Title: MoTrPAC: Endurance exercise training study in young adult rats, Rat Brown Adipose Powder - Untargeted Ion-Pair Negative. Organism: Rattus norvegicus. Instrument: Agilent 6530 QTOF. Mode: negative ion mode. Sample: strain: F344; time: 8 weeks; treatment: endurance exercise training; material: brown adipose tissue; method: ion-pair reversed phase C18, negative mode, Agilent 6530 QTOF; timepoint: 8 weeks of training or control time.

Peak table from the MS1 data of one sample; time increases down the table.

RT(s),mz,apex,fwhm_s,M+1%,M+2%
125,474.968,1.1e4,18,-,-
125,332.975,7.5e3,10,-,-
125,293.020,7.2e3,9,-,-
125,321.019,6.4e3,10,-,-
125,315.002,6.1e3,10,-,-
125,482.984,5.3e3,18,-,-
125,422.999,5.2e3,17,-,-
125,252.968,5.0e3,12,-,-
125,576.944,4.1e3,16,49,-
125,410.948,3.4e3,13,-,-
125,282.026,3.4e3,10,-,-
125,403.020,3.2e3,9,-,-
125,378.906,2.9e3,15,-,-
125,508.936,2.9e3,11,-,-
125,703.004,2.8e3,16,-,-
125,578.961,2.6e3,8,-,-
126,232.870,4.8e3,17,-,-
126,592.938,4.0e3,16,-,-
126,557.972,3.0e3,17,-,-
126,201.026,2.5e3,24,-,-
128,420.059,6.4e3,7,-,-
128,442.041,4.0e3,5,-,-
128,378.010,3.6e3,6,-,-
128,256.094,2.7e3,17,-,-
128,460.013,2.6e3,5,-,-
128,395.974,2.5e3,10,-,-
129,338.056,1.1e4,12,16,-
129,356.029,5.1e3,11,-,-
129,438.032,2.8e3,12,-,-
129,202.048,2.5e3,10,-,-
130,262.069,9.6e3,11,-,-
130,509.104,3.5e3,11,-,-
130,497.150,3.2e3,10,-,-
130,284.051,2.7e3,12,-,-
131,491.133,7.4e3,12,-,-
131,327.062,3.3e3,11,-,-
131,644.208,3.1e3,9,-,-
132,409.129,1.1e4,11,25,-
132,427.102,6.8e3,10,24,47
132,405.105,5.3e3,8,-,-
132,339.163,4.6e3,8,-,-
132,360.141,4.3e3,8,-,-
132,520.156,4.3e3,8,-,-
132,548.154,4.2e3,8,-,-
132,361.141,4.2e3,6,-,-
132,501.144,3.5e3,8,-,-
132,715.282,2.9e3,8,-,-
132,179.056,2.8e3,8,-,-
132,163.040,2.4e3,9,-,-
133,436.242,1.3e4,7,-,-
133,530.191,1.2e4,7,-,-
133,289.184,1.0e4,8,-,-
133,448.195,9.8e3,7,30,-
133,498.174,9.2e3,7,33,57
133,633.278,8.8e3,7,37,-
133,562.206,8.5e3,9,28,-
133,189.097,8.4e3,9,-,-
133,284.167,6.6e3,7,-,-
133,683.265,6.4e3,7,41,-
133,639.297,5.3e3,7,29,-
133,651.250,5.2e3,7,48,45
133,536.207,5.1e3,6,-,-
133,612.196,5.1e3,10,-,-
133,580.169,5.1e3,8,44,38
133,451.164,4.4e3,12,-,-
133,457.181,4.4e3,14,-,-
133,733.244,4.3e3,7,-,-
133,586.179,4.3e3,8,-,-
133,399.098,4.2e3,9,-,-
133,568.223,4.0e3,9,-,-
133,689.281,4.0e3,7,-,-
133,392.151,4.0e3,8,-,-
133,342.173,3.8e3,8,-,-
133,467.045,3.4e3,17,-,-
133,598.137,3.3e3,7,-,-
133,701.232,3.3e3,7,51,-
133,504.195,3.1e3,7,-,-
133,349.117,3.0e3,7,-,-
133,657.269,3.0e3,5,-,-
133,765.273,2.9e3,6,-,-
133,836.341,2.9e3,5,-,-
133,492.241,2.9e3,8,-,-
133,886.318,2.9e3,6,-,-
133,248.024,2.9e3,22,-,-
133,783.224,2.8e3,7,-,-
133,502.185,2.5e3,7,-,-
133,607.291,2.5e3,4,-,-
133,801.194,2.5e3,6,-,-
134,304.103,1.4e4,12,18,-
134,583.299,6.6e3,7,30,-
134,589.318,5.4e3,7,-,-
134,507.159,3.7e3,9,-,-
134,299.137,2.8e3,5,-,-
134,622.213,2.5e3,12,-,-
134,366.168,2.5e3,9,-,-
134,473.062,2.5e3,13,-,-
135,354.083,8.2e3,11,-,-
135,415.147,6.2e3,11,-,-
135,469.135,5.0e3,8,45,47
135,398.062,4.7e3,13,-,-
135,250.952,4.6e3,12,-,-
135,638.095,2.6e3,8,-,-
136,519.116,4.1e3,8,-,-
137,325.042,1.1e4,7,18,-
137,236.003,4.7e3,14,-,-
137,533.168,3.6e3,10,-,-
137,551.140,3.2e3,13,-,-
137,108.021,2.9e3,12,-,-
137,290.944,2.5e3,15,-,-
138,380.090,4.5e3,13,-,-
138,326.988,4.1e3,15,-,-
138,386.107,2.7e3,13,-,-
138,309.017,2.6e3,5,-,-
139,381.009,7.3e3,6,-,-
139,392.965,4.4e3,6,-,-
139,463.012,4.3e3,5,-,-
139,628.046,4.2e3,6,-,-
139,462.098,3.6e3,5,-,-
139,528.070,3.6e3,16,-,-
139,458.103,3.5e3,10,-,-
139,556.974,3.2e3,7,-,-
139,143.992,3.0e3,4,-,-
139,232.870,2.7e3,5,-,-
139,318.976,2.5e3,4,-,-
140,529.176,5.6e3,22,-,-
140,605.160,5.0e3,9,-,-
140,424.140,3.9e3,12,-,-
140,472.053,3.8e3,20,-,-
140,395.094,2.7e3,4,-,-
140,705.133,2.7e3,5,-,-
140,453.088,2.5e3,15,-,-
141,523.156,1.1e4,22,27,-
141,517.139,4.8e3,15,-,-
141,599.143,4.6e3,16,-,-
141,390.050,4.3e3,27,-,-
141,670.215,3.4e3,14,-,-
141,625.131,2.6e3,7,-,-
142,447.172,1.1e4,13,-,-
142,594.230,1.1e4,11,31,-
142,524.265,5.4e3,9,-,-
142,614.200,4.0e3,12,-,-
143,306.051,1.3e4,23,18,-
143,270.005,9.7e3,11,22,-
143,277.084,8.5e3,9,-,-
143,310.151,8.5e3,9,-,-
143,671.323,8.2e3,9,31,-
143,246.028,7.9e3,22,-,-
143,461.123,5.7e3,11,-,-
143,576.160,5.6e3,12,-,-
143,606.184,5.4e3,9,-,-
143,689.295,5.3e3,8,31,-
143,303.045,4.3e3,19,-,-
143,618.224,3.6e3,13,-,-
143,487.090,3.4e3,13,-,-
143,528.199,3.3e3,11,-,-
143,812.362,3.2e3,7,-,-
143,681.275,3.1e3,6,-,-
143,441.258,2.9e3,6,-,-
143,741.288,2.9e3,12,-,-
143,759.361,2.9e3,4,-,-
143,753.332,2.7e3,11,-,-
143,702.290,2.7e3,7,-,-
143,312.070,2.6e3,21,-,-
143,598.271,2.5e3,6,-,-
144,136.108,1.2e4,7,-,-
144,607.293,1.2e4,7,40,52
144,742.396,1.1e4,7,37,-
144,683.276,1.0e4,9,40,52
144,100.934,7.9e3,15,-,-
144,760.369,7.5e3,7,36,43
144,115.921,7.4e3,15,-,-
144,907.427,6.7e3,7,48,43
144,889.454,6.5e3,7,48,-
144,435.038,6.5e3,9,38,47
144,452.211,6.2e3,5,-,-
144,605.287,5.8e3,7,-,-
144,383.142,5.7e3,9,42,43
144,748.329,5.3e3,6,37,44
144,299.138,5.2e3,7,-,-
144,288.180,5.1e3,6,-,-
144,594.135,5.0e3,7,-,-
144,677.257,4.9e3,6,45,-
144,901.407,4.9e3,5,-,-
144,895.472,4.9e3,7,-,-
144,446.195,4.9e3,6,-,-
144,659.286,4.9e3,8,40,-
144,317.102,4.8e3,8,-,-
144,218.111,4.6e3,17,-,-
144,576.282,4.4e3,5,-,-
144,527.197,4.1e3,7,-,-
144,723.219,4.1e3,9,42,-
144,465.146,4.0e3,11,-,-
144,688.188,4.0e3,13,34,61
144,830.334,3.9e3,7,57,54
144,1060.504,3.9e3,5,-,-
144,913.446,3.9e3,6,-,-
144,824.399,3.7e3,7,-,-
144,752.343,3.6e3,6,-,-
144,460.129,3.6e3,12,-,-
144,613.312,3.5e3,5,-,-
